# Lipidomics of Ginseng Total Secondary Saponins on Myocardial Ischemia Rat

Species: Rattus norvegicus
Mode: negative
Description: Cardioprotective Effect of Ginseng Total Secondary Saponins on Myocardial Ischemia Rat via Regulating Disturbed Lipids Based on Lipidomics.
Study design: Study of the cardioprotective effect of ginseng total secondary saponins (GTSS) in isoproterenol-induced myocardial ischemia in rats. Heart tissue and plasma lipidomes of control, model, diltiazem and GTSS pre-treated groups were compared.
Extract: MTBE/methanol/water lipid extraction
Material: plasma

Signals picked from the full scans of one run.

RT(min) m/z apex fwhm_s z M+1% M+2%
13.23 851.614 9.8e3 4 1 40 -
13.25 780.592 2.6e4 6 1 48 -
13.25 936.671 1.8e4 4 1 52 -
13.25 910.655 1.5e4 5 1 48 -
13.27 728.561 1.3e4 5 1 46 -
13.29 925.663 1.2e5 11 1 60 18
13.29 847.647 9.2e4 11 - - -
13.29 874.666 5.4e4 12 1 52 21
13.29 797.655 4.1e4 8 1 50 -
13.29 849.642 2.8e4 10 1 70 -
13.29 941.637 1.8e4 12 1 37 -
13.29 896.687 1.4e4 10 1 53 -
13.30 857.675 3.8e6 8 1 51 13
13.30 831.660 7.8e5 7 1 50 14
13.30 428.838 1.1e5 8 2 63 -
13.30 428.843 3.3e4 8 2 48 -
13.30 415.830 2.9e4 7 - - -
13.30 771.639 1.9e4 6 - - -
13.30 858.610 1.3e4 7 - - -
13.30 858.717 1.2e4 8 1 36 -
13.32 899.648 5.5e4 8 1 57 16
13.32 832.644 2.0e4 7 1 30 -
13.32 912.671 1.4e4 7 1 55 -
13.32 754.577 1.2e4 7 1 60 -
13.34 848.650 6.2e4 10 1 23 5
13.34 886.655 2.1e4 8 1 54 -
13.35 883.692 2.1e4 7 - - -
13.35 821.632 1.8e4 9 1 46 29
13.35 756.593 1.4e4 5 1 49 -
13.37 934.691 1.9e5 5 1 56 20
13.37 951.235 2.8e4 4 1 79 64
13.37 1002.680 1.2e4 4 - - -
13.39 713.474 1.2e5 56 - - -
13.39 854.673 3.5e4 7 1 57 20
13.39 828.657 3.3e4 5 1 60 -
13.39 690.605 1.8e4 5 1 45 -
13.39 915.636 1.3e4 13 1 68 38
13.39 993.652 1.0e4 8 1 52 -
13.40 939.643 9.6e3 22 - - -
13.42 859.696 3.0e4 6 1 75 21
13.42 828.554 1.7e4 21 - - -
13.42 806.608 1.3e4 6 1 68 -
13.42 924.670 1.1e4 4 - - -
13.44 784.512 1.1e4 18 - - -
13.44 922.692 9.3e3 5 1 71 -
13.44 833.679 9.1e3 4 1 73 18
13.46 877.702 1.5e4 6 1 51 -
13.46 600.390 1.3e4 44 - - -
13.46 939.678 1.1e4 8 1 57 -
13.46 896.674 1.0e4 5 1 45 -
13.47 871.691 1.4e5 8 1 53 15
13.47 808.623 1.4e4 5 1 52 -
13.49 845.675 1.9e6 6 1 50 12
13.49 422.838 5.6e4 7 2 65 -
13.49 785.655 2.7e4 6 1 51 13
13.49 422.843 1.7e4 6 2 47 -
13.49 900.670 1.3e4 6 1 61 -
13.49 929.637 1.3e4 7 1 39 -
13.51 913.663 1.3e5 7 1 50 15
13.51 835.647 7.6e4 8 1 43 29
13.51 862.666 6.6e4 7 1 42 16
13.51 884.687 1.3e4 7 1 54 -
13.51 854.577 1.1e4 17 - - -
13.52 903.634 2.2e4 8 1 47 22
13.52 981.651 1.3e4 8 - - -
13.54 874.700 4.3e4 6 1 49 16
13.56 826.559 6.5e4 68 - - -
13.56 842.673 4.2e4 5 1 51 12
13.56 678.605 9.9e3 5 1 37 -
13.58 938.687 1.7e4 5 1 46 -
13.60 756.592 1.0e4 6 - - -
13.61 758.608 9.2e3 5 - - -
13.63 914.685 1.9e4 5 1 59 -
13.65 849.662 8.5e4 11 - - -
13.65 885.707 7.1e4 8 1 51 15
13.65 917.650 2.4e4 12 - - -
13.65 872.682 1.2e4 5 - - -
13.67 859.690 3.1e6 8 1 49 12
13.67 429.845 9.3e4 8 2 63 -
13.67 876.681 6.4e4 10 1 49 13
13.67 799.670 4.0e4 8 1 49 17
13.67 429.851 2.8e4 8 2 49 -
13.67 851.658 2.3e4 10 - - -
13.67 943.653 2.0e4 9 1 46 -
13.67 898.702 1.8e4 9 1 54 20
13.67 860.733 1.1e4 8 1 18 -
13.68 927.679 1.7e5 10 1 55 17
13.70 692.620 1.3e5 7 1 39 9
13.70 698.631 1.3e4 7 - - -
13.70 620.599 9.5e3 5 1 47 -
13.70 731.631 9.2e3 6 - - -
13.71 666.604 5.5e4 6 1 50 10
13.71 850.666 4.1e4 11 1 19 29
13.71 683.595 1.8e4 6 - - -
13.71 995.668 1.8e4 12 - - -
13.71 646.615 1.6e4 6 - - -
13.71 918.654 1.5e4 11 1 17 30
13.71 656.576 1.2e4 5 1 43 -
13.71 860.661 1.1e4 9 - - -
13.71 760.608 9.3e3 6 - - -
13.73 856.688 1.2e5 5 1 48 16
13.73 682.592 2.2e4 7 - - -
13.73 810.683 1.5e4 5 1 53 -
13.73 709.611 1.4e4 6 1 34 -
13.75 846.660 1.4e4 6 1 51 25
13.75 924.677 9.2e3 5 1 66 -
13.77 1025.256 2.7e4 5 1 90 82
13.82 861.713 1.1e4 5 1 63 17
13.84 873.706 4.2e5 8 1 50 13
13.84 941.695 4.7e4 8 1 53 15
13.84 863.678 3.1e4 8 1 52 25
13.84 890.698 2.2e4 7 1 52 -
13.84 436.853 1.6e4 7 2 47 -
13.84 931.667 1.0e4 8 1 66 31
13.86 712.647 5.2e4 8 1 48 10
13.86 702.618 1.2e4 8 1 41 31
13.86 666.641 1.0e4 7 1 45 -
13.88 714.478 5.0e4 55 - - -
13.88 715.471 3.9e4 32 - - -
13.89 680.620 1.5e5 7 1 41 9
13.89 670.591 2.8e4 5 1 42 37
13.89 697.611 1.6e4 5 1 53 -
13.89 870.705 1.5e4 7 1 57 21
13.89 706.636 1.4e4 7 1 52 -
13.91 634.615 1.4e4 8 1 41 -
13.99 784.512 1.6e4 120 - - -
14.00 802.562 1.9e4 109 - - -
14.04 830.593 1.6e4 117 - - -
14.04 761.518 1.5e4 141 - - -
14.04 726.663 1.2e4 7 1 51 -
14.04 960.745 1.0e4 7 1 57 -
14.08 694.636 8.3e5 5 1 46 9
14.08 648.631 4.4e4 5 1 47 10
14.08 887.724 3.5e4 9 1 52 18
14.08 720.652 2.3e4 7 1 43 -
14.09 684.607 1.2e5 7 1 43 30
14.09 711.626 4.8e4 8 1 49 12
14.09 762.624 2.2e4 7 1 43 -
14.09 733.647 1.4e4 8 1 50 -
14.20 803.565 9.4e3 110 1 20 -
14.22 1099.276 1.6e4 5 1 100 87
14.26 708.652 8.2e4 8 1 46 11
14.26 698.624 2.4e4 8 1 44 32
14.26 725.642 1.1e4 5 1 40 -
14.28 954.756 1.3e4 7 1 58 -
14.33 980.772 1.2e4 8 1 63 -
14.40 988.777 1.1e4 8 1 74 -
14.51 722.668 1.5e4 7 1 44 -
14.55 801.503 9.4e3 46 - - -
14.57 868.741 1.0e4 7 1 64 -
14.64 774.483 1.2e4 50 - - -
14.75 868.742 1.3e4 5 1 66 -
14.75 1173.295 1.1e4 7 1 94 78
15.06 855.597 1.4e4 110 - - -
15.24 713.474 2.5e4 14 1 46 34
15.26 774.484 1.2e4 15 1 41 -
15.26 815.507 1.1e4 43 - - -
15.48 774.483 1.2e4 27 1 39 27
15.70 715.471 1.3e4 24 - - -
15.72 853.579 1.1e4 23 - - -
15.73 740.494 1.7e4 16 1 38 -
15.75 713.474 4.2e4 24 1 39 -
16.04 978.853 1.7e4 10 1 72 24
16.08 952.837 9.4e3 8 1 55 20
16.32 978.853 2.4e4 10 1 67 31
16.37 952.836 1.1e4 8 1 61 -
16.72 966.853 1.3e4 10 1 85 23
16.74 980.869 3.9e4 10 1 75 24
17.05 980.869 5.1e4 10 1 69 23
17.06 970.840 9.4e3 10 1 78 40
